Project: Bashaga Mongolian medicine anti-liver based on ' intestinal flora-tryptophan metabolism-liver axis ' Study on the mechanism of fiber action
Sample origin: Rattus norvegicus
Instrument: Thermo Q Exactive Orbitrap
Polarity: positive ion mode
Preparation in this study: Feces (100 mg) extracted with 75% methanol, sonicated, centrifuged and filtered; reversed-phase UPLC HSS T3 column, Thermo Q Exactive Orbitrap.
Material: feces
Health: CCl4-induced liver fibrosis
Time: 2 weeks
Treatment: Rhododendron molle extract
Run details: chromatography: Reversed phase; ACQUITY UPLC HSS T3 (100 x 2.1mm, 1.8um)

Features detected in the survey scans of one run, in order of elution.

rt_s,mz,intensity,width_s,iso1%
166,303.1189,6.3e5,15,-
166,116.0710,6.2e5,36,-
166,266.0883,6.1e5,10,-
166,245.1134,6.1e5,8,-
166,270.0973,6.0e5,11,-
166,268.1294,6.0e5,15,-
166,302.1348,6.0e5,13,-
166,172.0970,5.9e5,19,-
166,214.1439,5.7e5,11,-
166,187.1443,5.6e5,11,-
166,226.0711,5.5e5,15,-
166,276.1343,5.5e5,23,-
166,234.0984,5.4e5,17,-
166,312.1554,5.3e5,17,-
166,335.1447,5.2e5,8,-
166,341.1710,5.1e5,38,-
166,333.1658,5.1e5,15,-
166,301.1506,5.0e5,15,-
166,222.0875,5.0e5,17,-
166,317.1708,4.8e5,8,-
166,270.1450,4.8e5,19,-
166,197.0926,4.7e5,15,-
166,232.1181,4.5e5,25,-
166,216.1233,4.5e5,34,-
166,224.1394,4.5e5,13,-
166,371.1820,4.5e5,13,-
166,272.1607,4.5e5,19,-
166,218.1024,4.2e5,13,-
166,270.1531,4.1e5,21,-
166,201.0872,4.1e5,11,-
166,147.1129,4.0e5,28,-
166,255.0978,4.0e5,11,-
166,155.0339,3.9e5,8,-
166,373.1967,3.9e5,8,-
166,274.0925,3.8e5,8,-
166,175.1192,3.8e5,13,-
166,185.0923,3.6e5,17,-
166,294.1449,3.6e5,23,-
166,359.1815,3.6e5,13,-
166,276.1443,3.6e5,17,-
166,280.1294,3.5e5,13,-
166,213.0872,3.4e5,21,-
166,167.0815,3.4e5,10,-
166,312.1920,3.3e5,15,-
166,258.1340,3.2e5,21,-
166,285.1082,3.2e5,19,-
166,319.1501,3.1e5,13,-
166,289.1758,2.9e5,11,-
166,110.0605,2.9e5,17,-
166,114.0666,2.9e5,45,-
166,288.1191,2.8e5,8,-
166,325.1396,2.8e5,28,-
166,125.0712,2.6e5,10,-
166,122.0603,2.3e5,15,-
168,123.0444,2.0e6,8,-
168,186.0763,1.3e6,17,-
168,213.1236,1.1e6,15,-
168,144.0657,1.1e6,13,-
168,342.1661,9.6e5,13,-
168,294.1185,9.1e5,11,-
168,274.1399,8.9e5,13,-
168,286.1400,8.5e5,13,-
168,195.1131,8.3e5,15,-
168,246.1448,7.6e5,15,-
168,190.0712,7.2e5,13,-
168,287.1240,7.1e5,13,-
168,260.1970,6.9e5,13,-
168,219.1342,6.5e5,13,-
168,303.1553,5.5e5,13,-
168,318.1660,4.7e5,17,-
168,299.1249,4.3e5,28,-
168,180.0656,3.4e5,21,-
168,142.0865,2.9e5,25,-
170,224.1283,2.4e6,9,-
170,167.1181,2.1e6,9,-
170,194.1179,2.1e6,9,-
170,300.1919,1.7e6,9,-
170,137.1075,1.7e6,9,-
170,212.0919,1.6e6,15,-
170,257.1134,1.6e6,13,-
170,261.1447,1.5e6,13,-
170,121.0652,1.3e6,9,-
170,313.1759,1.2e6,13,-
170,239.1141,1.1e6,6,-
170,194.0814,1.1e6,13,-
170,229.1185,1.1e6,15,-
170,214.1187,1.1e6,13,-
170,216.1596,1.1e6,9,-
170,218.1388,9.9e5,15,-
170,285.1446,9.6e5,17,-
170,127.5971,8.7e5,9,-
170,182.0677,8.7e5,11,-
170,217.1549,8.6e5,13,-
170,240.1343,8.6e5,11,-
170,298.1764,8.3e5,15,-
170,242.1136,8.1e5,13,-
170,212.1031,8.1e5,15,-
170,262.1111,8.1e5,11,-
170,230.1027,7.8e5,13,-
170,221.1286,7.6e5,15,-
170,253.0820,7.6e5,9,-
170,237.1235,7.3e5,23,-
170,287.1602,7.3e5,15,-
170,182.1176,7.3e5,11,-
170,324.1921,6.9e5,9,-
170,343.1866,6.8e5,19,-
170,271.1291,6.8e5,15,-
170,207.1130,6.8e5,13,-
170,241.1548,6.5e5,17,-
170,342.1549,6.5e5,11,-
170,256.1293,6.4e5,15,-
170,183.1130,6.4e5,9,-
170,270.1336,6.3e5,13,-
170,151.0616,6.1e5,15,-
170,300.1556,5.9e5,15,-
170,265.1184,5.8e5,19,-
170,296.1607,5.6e5,17,-
170,282.1452,5.5e5,19,-
170,240.0867,5.5e5,15,-
170,208.0969,5.2e5,9,-
170,258.1452,5.1e5,15,-
170,210.0764,5.1e5,15,-
170,310.1763,5.1e5,28,-
170,259.1654,4.8e5,21,-
170,266.1501,4.4e5,17,-
170,193.0975,4.2e5,11,-
170,252.1344,3.9e5,9,-
170,309.1449,3.9e5,21,-
170,340.1867,3.8e5,15,-
170,399.1764,3.8e5,11,-
170,339.1555,3.7e5,28,-
170,150.0553,3.7e5,28,-
170,313.1396,3.7e5,21,-
170,168.1022,3.6e5,15,-
170,328.1502,3.5e5,15,-
170,327.1552,3.5e5,21,-
170,222.1125,3.3e5,21,-
170,254.1500,3.3e5,17,-
170,670.3285,3.3e5,9,-
170,330.1659,3.1e5,15,-
170,251.1027,3.1e5,15,-
170,138.0915,2.9e5,17,-
170,357.1658,2.9e5,17,-
170,236.1031,2.9e5,23,-
170,324.1446,2.8e5,11,-
170,312.1444,2.8e5,34,-
170,273.1083,2.8e5,19,-
170,343.1502,2.5e5,28,-
170,113.9681,2.5e5,15,-
170,238.1188,2.3e5,17,-
172,180.1021,2.1e6,13,-
172,111.9688,1.9e6,60,-
172,215.1393,1.9e6,11,-
172,355.1867,1.8e6,11,-
172,148.0395,1.8e6,9,-
172,225.1235,1.6e6,21,-
172,281.1498,1.3e6,19,-
172,245.1497,1.2e6,21,-
172,264.1344,9.3e5,17,-
172,169.0974,8.0e5,15,-
172,354.2025,7.9e5,9,-
172,241.1185,7.8e5,17,-
172,253.1185,7.5e5,26,-
172,260.1495,7.3e5,15,-
172,154.0865,7.0e5,11,-
172,238.1075,6.4e5,15,-
172,252.1230,5.9e5,21,-
172,269.1135,5.8e5,15,-
172,127.0393,5.4e5,21,-
172,216.1345,5.3e5,15,-
172,301.1398,5.1e5,17,-
172,187.0174,4.9e5,9,-
172,266.1387,4.9e5,13,-
172,284.1607,4.9e5,15,-
172,327.1916,4.6e5,26,-
172,266.1252,4.6e5,9,-
172,239.1028,4.3e5,13,-
172,323.1604,4.1e5,26,-
172,228.1234,4.1e5,26,-
172,286.1763,3.7e5,24,-
172,294.1813,3.6e5,21,-
172,278.1501,3.6e5,17,-
172,111.0445,3.5e5,28,-
172,284.1494,3.5e5,28,-
172,254.1025,3.5e5,28,-
172,263.1029,3.3e5,11,-
172,281.1135,3.3e5,11,-
172,216.0869,3.2e5,19,-
172,369.1659,2.9e5,9,-
172,302.1711,2.8e5,13,-
174,324.1808,1.6e6,6,-
174,254.1389,1.3e6,11,-
174,280.1658,1.3e6,13,-
174,228.1345,1.3e6,13,-
174,251.1392,1.3e6,23,-
174,253.1548,1.2e6,17,-
174,256.1182,9.1e5,17,-
174,110.5218,5.8e5,13,-
174,204.1597,4.5e5,13,-
174,249.1235,4.2e5,17,-
